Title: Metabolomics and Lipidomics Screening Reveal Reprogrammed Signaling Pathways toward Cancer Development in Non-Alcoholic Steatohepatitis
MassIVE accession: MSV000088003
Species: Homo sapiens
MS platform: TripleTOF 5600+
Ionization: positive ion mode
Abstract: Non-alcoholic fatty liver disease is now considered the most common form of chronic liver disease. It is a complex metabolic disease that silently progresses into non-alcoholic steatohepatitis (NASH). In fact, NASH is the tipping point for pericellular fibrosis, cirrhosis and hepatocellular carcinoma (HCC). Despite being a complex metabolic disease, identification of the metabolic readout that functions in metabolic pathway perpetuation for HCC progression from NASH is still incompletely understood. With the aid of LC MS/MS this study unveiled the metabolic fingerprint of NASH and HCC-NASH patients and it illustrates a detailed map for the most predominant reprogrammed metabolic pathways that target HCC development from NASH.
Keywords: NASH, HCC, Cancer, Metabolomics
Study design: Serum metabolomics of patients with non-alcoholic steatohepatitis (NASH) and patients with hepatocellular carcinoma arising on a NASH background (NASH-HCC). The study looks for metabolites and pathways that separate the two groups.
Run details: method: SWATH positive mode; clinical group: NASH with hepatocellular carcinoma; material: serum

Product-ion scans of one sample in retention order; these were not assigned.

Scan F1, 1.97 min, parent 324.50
Strong (over 40%): 135.003. Medium (10 to 40%): 162.051, 203.054, 234.983. Weak (up to 10%): 80.948, 136.007, 150.978, 164.921, 169.037, 191.038, 194.023, 212.999, 270.961, 301.140.

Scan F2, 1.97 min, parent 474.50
Strong (over 40%): 135.002, 234.982. Medium (10 to 40%): 162.049, 191.040, 194.022, 270.961, 292.941, 304.976, 341.016, 359.033, 403.012, 424.992, 429.085, 445.121.

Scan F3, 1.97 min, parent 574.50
Strong (over 40%): 135.002, 234.981, 270.956, 304.971, 350.896, 359.030, 404.952, 446.973. Medium (10 to 40%): 150.977, 292.941, 352.892, 403.011, 424.987, 504.929.

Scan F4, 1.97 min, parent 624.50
Strong (over 40%): 135.002, 203.052, 234.980, 346.991, 355.070, 359.027, 403.011, 404.954, 446.970, 504.939, 540.908, 610.180, 611.184, 612.185.

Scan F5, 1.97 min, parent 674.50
Strong (over 40%): 135.003, 203.054, 304.979, 350.903, 359.031, 446.977, 462.929, 504.936, 542.919, 580.848, 616.842, 620.845, 656.825, 660.664.

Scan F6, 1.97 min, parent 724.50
Strong (over 40%): 135.003, 203.053, 304.977, 359.031, 404.956, 446.977, 504.934, 620.845, 638.815, 672.804, 705.036. Medium (10 to 40%): 460.978, 516.966, 540.911.

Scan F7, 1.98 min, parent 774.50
Strong (over 40%): 203.051, 219.025, 359.025, 446.974, 490.651, 550.607, 562.892, 604.574, 606.574, 608.561, 620.849, 666.528, 678.808, 680.813.

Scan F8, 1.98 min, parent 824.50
Strong (over 40%): 203.050, 383.114, 620.841, 622.844, 678.794, 680.811, 736.757, 754.727. Medium (10 to 40%): 219.023, 359.025, 562.895, 738.761, 770.866, 817.891.

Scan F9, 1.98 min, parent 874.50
Strong (over 40%): 203.052, 219.028, 383.115, 678.807, 680.814, 716.776, 795.632, 800.710, 822.763. Medium (10 to 40%): 359.029, 637.820, 798.714, 862.546, 862.831.

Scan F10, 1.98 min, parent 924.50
Strong (over 40%): 203.051, 622.849, 680.814, 682.814, 694.773, 738.772, 794.703, 834.704, 837.691, 844.826, 856.707, 906.807, 908.647, 912.597.

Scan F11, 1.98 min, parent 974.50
Strong (over 40%): 203.051, 678.802, 780.444, 786.431, 854.556, 863.781, 888.591, 901.783, 916.646, 922.760, 924.691, 925.784, 958.890, 964.620.

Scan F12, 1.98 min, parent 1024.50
Strong (over 40%): 203.051, 219.025, 383.113, 782.431, 784.447, 794.721, 796.698, 834.531, 872.645, 948.613, 984.655, 996.785, 1002.646, 1010.369.

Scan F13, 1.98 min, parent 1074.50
Strong (over 40%): 203.051, 870.664, 890.613, 918.584, 960.744, 964.692, 968.664, 969.753, 983.716, 1042.725, 1052.662, 1060.688, 1062.712, 1072.418.

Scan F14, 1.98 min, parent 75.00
Strong (over 40%): 59.057, 60.043. Medium (10 to 40%): 61.040. Weak (up to 10%): 53.001, 55.053, 56.047, 57.056, 58.064, 59.860, 63.996, 65.037, 69.046, 70.063, 72.079.

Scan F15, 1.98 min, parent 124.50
Strong (over 40%): 58.065, 72.080, 84.043, 118.085. Medium (10 to 40%): 55.053, 56.049, 59.071, 60.044, 61.010, 70.064, 84.080, 114.064. Weak (up to 10%): 71.060, 86.062.

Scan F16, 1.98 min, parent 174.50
Strong (over 40%): 70.065, 141.040, 157.097, 162.113, 169.035. Medium (10 to 40%): 80.949, 84.081, 85.029, 100.077, 118.087, 126.030, 135.004, 152.009, 158.098.

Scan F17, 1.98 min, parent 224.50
Strong (over 40%): 135.002, 169.034, 203.051. Medium (10 to 40%): 70.064, 80.947, 149.023, 157.097, 191.016, 204.053, 205.159. Weak (up to 10%): 82.943, 141.038, 142.086, 144.102.

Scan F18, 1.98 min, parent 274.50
Strong (over 40%): 135.002, 149.022. Medium (10 to 40%): 80.947, 82.944, 150.975, 162.049, 203.052, 212.999, 221.015, 234.980. Weak (up to 10%): 150.024, 194.023, 258.110, 262.127.

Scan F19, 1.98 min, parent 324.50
Strong (over 40%): 135.003. Medium (10 to 40%): 162.050, 203.053, 213.000, 234.981. Weak (up to 10%): 80.948, 136.006, 150.977, 164.921, 169.035, 174.013, 191.038, 194.021, 270.958.

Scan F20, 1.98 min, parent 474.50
Strong (over 40%): 135.002, 234.981, 270.960, 341.015, 359.027. Medium (10 to 40%): 150.975, 304.974, 346.995, 362.929, 403.010, 404.951, 424.987, 429.085, 445.118.

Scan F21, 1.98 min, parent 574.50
Strong (over 40%): 135.003, 203.053, 234.983, 304.976, 359.033, 403.012, 446.973. Medium (10 to 40%): 150.976, 270.963, 292.939, 346.998, 424.995, 462.922, 518.935.

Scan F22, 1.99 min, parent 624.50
Strong (over 40%): 135.004, 203.053, 234.982, 292.942, 304.979, 350.897, 359.032, 404.952, 446.977, 504.936. Medium (10 to 40%): 346.996, 355.071, 424.989, 540.917.

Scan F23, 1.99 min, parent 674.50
Strong (over 40%): 135.003, 203.053, 304.975, 359.030, 446.974, 504.935, 620.844. Medium (10 to 40%): 234.980, 404.955, 542.907, 562.883, 622.858, 624.852, 658.820.

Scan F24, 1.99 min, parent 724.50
Strong (over 40%): 135.003, 203.054, 219.028, 304.978, 359.029, 446.976, 462.943, 504.932, 520.906, 564.891, 620.849, 622.856, 640.796, 678.808.

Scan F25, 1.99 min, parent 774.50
Strong (over 40%): 203.053, 359.029, 432.695, 446.970, 562.894, 578.871, 620.849, 664.526, 666.537, 678.811, 680.803, 696.782, 698.741, 756.946.

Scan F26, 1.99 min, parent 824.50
Strong (over 40%): 203.052, 359.032, 504.931, 620.851, 622.851, 638.822, 678.808, 680.807, 694.785, 740.791, 754.735, 802.420, 806.752, 816.904.

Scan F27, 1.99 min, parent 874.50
Strong (over 40%): 203.051, 219.028, 678.806, 680.803, 702.661, 738.773, 780.447, 796.726, 798.716, 812.714, 838.705, 862.751, 872.428. Medium (10 to 40%): 622.848.

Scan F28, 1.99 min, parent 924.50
Strong (over 40%): 203.053, 622.845, 678.823, 680.807, 714.814, 732.885, 738.774, 796.726, 812.751, 822.877, 830.842, 856.916, 908.653, 914.642.

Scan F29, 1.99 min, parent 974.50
Strong (over 40%): 203.051, 773.819, 784.441, 810.740, 839.856, 845.844, 848.968, 860.748, 880.841, 881.750, 953.792, 956.757, 958.934, 962.833.

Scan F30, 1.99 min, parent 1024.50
Strong (over 40%): 782.455, 784.449, 800.408, 822.727, 834.829, 894.658, 924.692, 926.761, 928.795, 948.612, 972.438, 988.843, 1014.634, 1016.294.

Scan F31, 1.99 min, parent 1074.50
Strong (over 40%): 219.028, 796.442, 798.694, 886.731, 937.627, 954.605, 969.656, 982.657, 984.688, 1020.609, 1021.721, 1022.701, 1045.766, 1050.760.

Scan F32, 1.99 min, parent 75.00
Strong (over 40%): 60.044. Medium (10 to 40%): 59.060, 61.041. Weak (up to 10%): 53.002, 55.055, 56.049, 57.057, 58.067, 58.880, 63.996, 65.039, 69.045, 70.066, 72.081.

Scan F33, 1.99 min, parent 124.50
Strong (over 40%): 58.065, 72.080, 84.043, 118.085. Medium (10 to 40%): 55.053, 56.049, 59.071, 60.043, 61.010, 70.064, 84.079, 114.064. Weak (up to 10%): 80.947, 91.054.

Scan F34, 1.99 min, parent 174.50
Strong (over 40%): 70.065, 141.041, 157.098, 162.113, 169.036. Medium (10 to 40%): 84.081, 85.029, 100.077, 103.039, 116.070, 118.087, 126.030, 135.004, 152.010.

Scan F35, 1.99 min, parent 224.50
Strong (over 40%): 135.002, 203.052. Medium (10 to 40%): 80.946, 157.096, 169.035, 191.018, 204.057, 205.158. Weak (up to 10%): 144.101, 149.021, 174.013, 212.998, 215.018, 220.180.

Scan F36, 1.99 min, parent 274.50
Strong (over 40%): 135.003, 149.024. Medium (10 to 40%): 80.948, 82.945, 150.026, 150.977, 162.051, 203.053, 212.999, 234.982, 262.131. Weak (up to 10%): 194.022, 221.020, 258.111.

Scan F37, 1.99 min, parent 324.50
Strong (over 40%): 135.002. Medium (10 to 40%): 203.053, 234.981. Weak (up to 10%): 80.948, 136.006, 150.977, 162.050, 164.921, 169.035, 174.013, 191.042, 194.021, 212.998, 270.959.

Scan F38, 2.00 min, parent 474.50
Strong (over 40%): 135.003, 234.982, 270.958, 341.017. Medium (10 to 40%): 150.977, 194.023, 213.001, 292.942, 304.979, 342.021, 359.031, 404.955, 429.086, 445.119.

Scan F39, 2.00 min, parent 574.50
Strong (over 40%): 135.004, 203.054, 234.982, 304.976, 359.033, 446.976. Medium (10 to 40%): 150.980, 270.962, 325.019, 346.998, 350.901, 403.012, 404.955, 482.955.

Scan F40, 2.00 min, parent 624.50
Strong (over 40%): 135.003, 203.054, 234.980, 359.035, 404.954, 446.971, 504.932, 518.950, 540.913, 542.909, 598.869, 600.868, 610.187, 611.189.

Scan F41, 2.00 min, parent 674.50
Strong (over 40%): 135.003, 203.053, 304.977, 359.029, 404.958, 446.972, 462.950, 504.928, 652.934, 658.832. Medium (10 to 40%): 234.983, 482.952, 576.928, 620.847.

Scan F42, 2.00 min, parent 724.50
Strong (over 40%): 135.000, 203.051, 359.027, 446.971, 504.936, 620.850, 636.818, 638.814. Medium (10 to 40%): 219.024, 404.958, 460.968, 562.893, 622.843, 692.852.

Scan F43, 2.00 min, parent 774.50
Strong (over 40%): 203.053, 219.028, 359.030, 383.120, 562.894, 606.569, 608.572, 664.536, 678.805, 680.818, 682.803, 696.771, 714.785, 740.449.

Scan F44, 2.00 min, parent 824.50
Strong (over 40%): 203.055, 359.031, 562.908, 620.848, 622.849, 636.826, 638.841, 678.810, 680.809, 682.807, 696.782, 752.768, 754.753, 756.730.

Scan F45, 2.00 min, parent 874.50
Strong (over 40%): 203.054, 219.026, 383.119, 636.831, 660.805, 676.924, 678.813, 680.823, 682.809, 782.459, 796.713, 798.725, 810.739, 818.568.

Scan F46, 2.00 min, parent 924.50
Strong (over 40%): 203.052, 219.026, 620.844, 678.800, 680.802, 734.827, 778.643, 818.669, 862.807, 872.714, 876.669, 902.731, 908.673, 909.627.

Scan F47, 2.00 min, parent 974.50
Strong (over 40%): 678.786, 680.793, 780.447, 782.439, 854.678, 868.654, 870.693, 872.628, 879.722, 880.715, 886.769, 936.810, 958.302, 970.322.

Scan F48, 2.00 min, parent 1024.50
Strong (over 40%): 203.054, 778.428, 780.440, 782.452, 784.437, 798.581, 910.691, 931.596, 936.594, 954.666, 960.818, 970.442, 998.755, 1012.569.

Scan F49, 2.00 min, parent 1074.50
Strong (over 40%): 832.686, 848.818, 914.647, 943.635, 952.745, 966.784, 970.582, 979.654, 983.649, 984.756, 985.616, 1000.882, 1024.541, 1026.717.

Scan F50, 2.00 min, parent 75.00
Strong (over 40%): 59.057, 60.043. Medium (10 to 40%): 61.039. Weak (up to 10%): 53.002, 55.053, 56.050, 57.056, 58.064, 58.874, 60.015, 65.039, 69.043, 72.079, 73.064.

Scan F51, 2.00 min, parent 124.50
Strong (over 40%): 58.065, 70.065, 72.081, 84.045, 118.087. Medium (10 to 40%): 55.054, 56.050, 57.056, 59.072, 60.045, 61.011, 84.082, 114.067, 119.091.

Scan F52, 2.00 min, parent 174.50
Strong (over 40%): 70.064, 141.039, 157.096, 162.112, 169.035. Medium (10 to 40%): 56.049, 80.946, 84.080, 85.028, 103.038, 118.086, 126.029, 135.001, 152.008.

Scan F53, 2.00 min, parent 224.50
Strong (over 40%): 135.001, 203.052. Medium (10 to 40%): 80.946, 149.020, 157.095, 169.034, 191.018, 204.055, 205.157. Weak (up to 10%): 82.943, 144.099, 212.995, 219.173, 220.180.

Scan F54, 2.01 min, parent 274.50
Strong (over 40%): 135.003, 149.024. Medium (10 to 40%): 80.948, 82.945, 150.025, 150.976, 162.050, 203.054, 205.084, 213.001, 234.982, 258.111. Weak (up to 10%): 164.922, 194.024.

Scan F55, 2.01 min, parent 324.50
Strong (over 40%): 135.002. Medium (10 to 40%): 203.052, 212.999, 234.980. Weak (up to 10%): 80.948, 136.006, 150.976, 162.049, 164.918, 169.033, 174.013, 191.040, 194.022, 270.957.

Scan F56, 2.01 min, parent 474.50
Strong (over 40%): 135.003, 234.982, 341.021, 359.030. Medium (10 to 40%): 194.021, 250.959, 270.957, 304.977, 315.005, 342.020, 362.934, 424.994, 429.088, 445.120.

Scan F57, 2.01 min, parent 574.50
Strong (over 40%): 135.003, 234.981, 359.030, 446.976. Medium (10 to 40%): 150.976, 203.054, 250.952, 270.957, 292.940, 304.975, 346.996, 350.895, 403.012, 404.955.

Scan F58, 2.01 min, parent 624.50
Strong (over 40%): 135.002, 203.053, 234.980, 304.976, 355.074, 359.032, 403.011, 446.974, 504.934, 540.911, 610.188, 611.189. Medium (10 to 40%): 404.951, 542.910.

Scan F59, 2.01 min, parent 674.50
Strong (over 40%): 135.002, 203.054, 234.982, 304.975, 359.030, 362.934, 404.957, 446.976, 504.931, 616.837, 620.854, 622.853, 634.881, 658.830.

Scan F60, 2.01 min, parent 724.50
Strong (over 40%): 135.003, 203.054, 219.030, 359.032, 446.974, 462.956, 504.932, 638.820. Medium (10 to 40%): 304.976, 404.959, 520.917, 620.854, 622.860, 640.805.

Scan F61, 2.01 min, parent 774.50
Strong (over 40%): 203.053, 359.031, 446.979, 562.894, 606.575, 608.572, 664.533, 666.529, 678.810, 680.808, 682.811, 696.778. Medium (10 to 40%): 584.729, 724.487.

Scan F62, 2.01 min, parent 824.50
Strong (over 40%): 203.052, 219.026, 359.029, 562.889, 620.855, 624.842, 638.813, 678.811, 680.814, 748.787, 752.757, 774.728. Medium (10 to 40%): 622.846, 750.758.

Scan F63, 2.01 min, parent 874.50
Strong (over 40%): 203.054, 219.024, 680.800, 682.816, 690.908, 696.785, 794.456, 798.710, 800.420, 803.807, 810.722, 812.701, 834.916, 836.843.

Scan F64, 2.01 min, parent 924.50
Strong (over 40%): 203.051, 383.117, 678.808, 680.799, 720.683, 724.715, 738.758, 810.755, 812.771, 820.865, 901.880, 907.254, 909.712, 920.794.

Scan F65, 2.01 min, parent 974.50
Strong (over 40%): 203.053, 738.768, 762.808, 782.443, 784.447, 802.718, 844.624, 856.667, 867.745, 885.842, 888.616, 915.725, 918.648, 964.698.

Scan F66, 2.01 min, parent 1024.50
Strong (over 40%): 203.050, 800.416, 856.665, 890.589, 906.786, 944.846, 956.646, 964.782, 1000.615, 1002.732, 1004.834, 1005.593, 1011.570, 1014.545.

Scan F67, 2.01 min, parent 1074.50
Strong (over 40%): 203.053, 219.029, 756.759, 870.681, 872.590, 874.785, 904.804, 908.841, 922.769, 952.726, 972.629, 984.770, 986.664, 1050.836.

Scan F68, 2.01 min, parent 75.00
Strong (over 40%): 59.058, 60.043. Medium (10 to 40%): 61.038. Weak (up to 10%): 53.001, 53.037, 55.053, 56.049, 57.055, 59.855, 60.851, 69.043, 70.065, 71.069, 72.081.

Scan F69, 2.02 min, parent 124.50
Strong (over 40%): 56.049, 58.064, 70.064, 72.079, 84.043, 118.086. Medium (10 to 40%): 55.053, 59.071, 60.043, 61.009, 84.080, 104.050, 114.064. Weak (up to 10%): 57.056.

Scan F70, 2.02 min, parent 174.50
Strong (over 40%): 70.063, 157.097, 162.112, 169.035. Medium (10 to 40%): 80.946, 85.027, 100.075, 103.038, 116.070, 118.085, 135.002, 141.040, 152.008, 158.097.

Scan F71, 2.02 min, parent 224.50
Strong (over 40%): 135.002, 203.052. Medium (10 to 40%): 80.947, 149.022, 157.096, 169.035, 191.016, 204.055, 205.160. Weak (up to 10%): 144.102, 159.065, 215.018, 219.177, 220.181.

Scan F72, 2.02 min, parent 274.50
Strong (over 40%): 135.002, 149.024. Medium (10 to 40%): 80.948, 150.027, 150.975, 162.049, 203.051, 212.998, 234.980. Weak (up to 10%): 82.945, 96.922, 194.023, 258.108, 262.130.

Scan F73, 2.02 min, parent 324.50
Strong (over 40%): 135.002. Medium (10 to 40%): 203.052, 212.998, 234.980. Weak (up to 10%): 80.947, 136.004, 150.974, 162.049, 164.919, 169.034, 174.012, 191.039, 194.021, 270.958.

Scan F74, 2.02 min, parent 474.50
Strong (over 40%): 135.003, 234.983, 270.960, 341.020, 359.032, 445.120. Medium (10 to 40%): 194.021, 304.977, 325.005, 403.009, 404.959, 424.995, 429.089, 446.121.

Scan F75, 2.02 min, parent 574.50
Strong (over 40%): 135.002, 234.981, 270.959, 359.026, 446.977, 462.930. Medium (10 to 40%): 250.954, 292.940, 304.976, 346.995, 350.896, 352.896, 403.012, 540.908.

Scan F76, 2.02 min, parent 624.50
Strong (over 40%): 135.001, 234.978, 359.029, 446.971, 504.936, 540.914, 610.182. Medium (10 to 40%): 203.052, 304.975, 346.995, 350.894, 355.071, 404.952, 462.939.

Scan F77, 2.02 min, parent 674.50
Strong (over 40%): 135.004, 203.054, 304.977, 359.030, 446.971, 462.949, 504.938, 578.873, 580.845, 620.848, 662.886. Medium (10 to 40%): 622.843, 656.828, 658.820.

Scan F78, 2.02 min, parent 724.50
Strong (over 40%): 135.004, 203.054, 359.032, 404.956, 462.948. Medium (10 to 40%): 219.027, 304.975, 362.940, 446.976, 460.970, 504.926, 558.877, 620.860, 638.825.

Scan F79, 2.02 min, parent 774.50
Strong (over 40%): 203.054, 359.031, 504.931, 678.818, 680.813. Medium (10 to 40%): 430.695, 432.694, 488.658, 546.611, 578.876, 608.566, 682.813, 758.233, 764.827.

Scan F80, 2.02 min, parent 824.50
Strong (over 40%): 203.051, 359.027, 504.924, 562.894, 620.845, 622.844, 636.834, 678.803, 680.810, 682.795, 696.788, 740.733, 754.756, 774.744.

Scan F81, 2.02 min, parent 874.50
Strong (over 40%): 203.054, 678.805, 680.806, 696.788, 796.727, 798.711, 800.705, 806.865, 850.834, 857.555, 861.798, 865.762, 866.761, 870.512.

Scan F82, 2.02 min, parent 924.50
Strong (over 40%): 203.053, 680.805, 710.810, 812.717, 828.695, 854.692, 858.926, 892.772, 903.815, 904.520, 905.824, 906.810, 910.547, 914.896.

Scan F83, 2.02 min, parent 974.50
Strong (over 40%): 203.053, 782.445, 790.812, 796.726, 867.838, 868.708, 871.684, 872.637, 875.298, 875.807, 886.663, 920.922, 950.539, 962.644.

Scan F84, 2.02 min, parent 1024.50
Strong (over 40%): 203.053, 383.124, 664.539, 780.441, 782.435, 794.707, 802.713, 814.700, 820.581, 850.822, 916.894, 972.650, 1004.848, 1011.780.

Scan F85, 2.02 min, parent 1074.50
Strong (over 40%): 383.113, 894.518, 907.175, 909.595, 974.857, 980.752, 990.637, 1002.743, 1002.892, 1018.584, 1052.754, 1054.699, 1054.840, 1055.437.

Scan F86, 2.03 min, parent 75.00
Strong (over 40%): 59.056, 60.043. Medium (10 to 40%): 55.052, 61.038. Weak (up to 10%): 53.001, 56.048, 57.057, 58.065, 59.858, 65.037, 69.046, 70.063, 72.079, 73.064.

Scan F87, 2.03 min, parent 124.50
Strong (over 40%): 58.066, 70.066, 72.081, 84.045, 118.087. Medium (10 to 40%): 55.055, 56.050, 59.073, 60.045, 61.011, 84.081, 104.054, 114.067. Weak (up to 10%): 57.057.

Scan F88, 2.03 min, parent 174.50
Strong (over 40%): 70.064, 141.041, 157.098, 162.113, 169.036. Medium (10 to 40%): 56.048, 80.947, 85.027, 103.038, 116.070, 118.085, 126.031, 135.003, 152.009.

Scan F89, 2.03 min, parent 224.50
Strong (over 40%): 135.004, 203.053. Medium (10 to 40%): 80.948, 157.098, 169.036, 191.019, 204.057, 205.160. Weak (up to 10%): 144.101, 149.025, 204.122, 217.117, 219.178, 220.180.

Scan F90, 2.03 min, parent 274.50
Strong (over 40%): 135.001, 149.022. Medium (10 to 40%): 80.946, 82.943, 96.920, 150.024, 150.975, 162.049, 203.051, 212.998, 221.017, 234.979, 258.110, 262.127.

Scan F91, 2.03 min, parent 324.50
Strong (over 40%): 135.002. Medium (10 to 40%): 80.947, 203.051, 234.981. Weak (up to 10%): 82.944, 136.004, 150.977, 162.049, 164.921, 169.035, 174.014, 194.022, 212.997, 270.958.
